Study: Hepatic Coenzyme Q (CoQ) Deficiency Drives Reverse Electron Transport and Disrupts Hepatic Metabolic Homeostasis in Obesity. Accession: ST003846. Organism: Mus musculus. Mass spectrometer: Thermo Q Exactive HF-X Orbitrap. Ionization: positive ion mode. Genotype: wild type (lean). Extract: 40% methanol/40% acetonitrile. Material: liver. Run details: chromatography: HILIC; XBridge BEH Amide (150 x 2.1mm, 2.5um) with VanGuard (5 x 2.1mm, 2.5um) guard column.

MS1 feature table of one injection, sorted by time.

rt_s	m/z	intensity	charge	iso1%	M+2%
1242	741.655	4.3e4	1	51	-
1248	116.108	2.7e4	-	-	-
1258	203.036	3.4e4	-	-	-
1259	158.154	6.0e4	-	-	-
1263	100.113	1.8e5	-	-	-
1265	143.118	1.8e4	-	-	-
1273	182.024	3.0e4	-	-	-
1283	102.128	2.1e5	1	7	-
1290	170.129	6.2e4	-	-	-
1297	121.967	1.7e5	-	-	-
1299	140.991	2.6e4	-	-	-
1300	198.055	3.8e4	-	-	-
1300	307.940	2.8e4	-	-	-
1301	117.114	2.6e4	-	-	-
1301	175.039	2.3e4	-	-	-
1303	271.965	7.9e4	-	-	-
1303	303.945	6.7e4	-	-	-
1303	120.982	6.2e4	-	-	-
1303	157.029	5.4e4	-	-	-
1303	180.033	4.2e4	-	-	-
1303	175.002	4.0e4	-	-	-
1303	358.899	3.5e4	-	-	-
1303	205.034	3.0e4	-	-	-
1303	122.980	2.9e4	-	-	-
1303	278.932	2.7e4	-	-	-
1303	239.032	2.3e4	-	-	-
1303	216.028	1.8e4	-	-	-
1304	252.940	1.8e5	1	6	-
1304	341.229	1.6e5	1	14	-
1304	305.943	6.7e4	-	-	-
1304	138.993	5.1e4	-	-	-
1304	385.255	4.1e4	-	-	-
1304	341.873	3.4e4	-	-	-
1304	356.901	2.7e4	-	-	-
1304	394.876	2.6e4	-	-	-
1304	276.934	2.3e4	-	-	-
1304	209.915	2.1e4	-	-	-
1304	148.989	1.9e4	-	-	-
1310	157.975	2.0e5	-	-	-
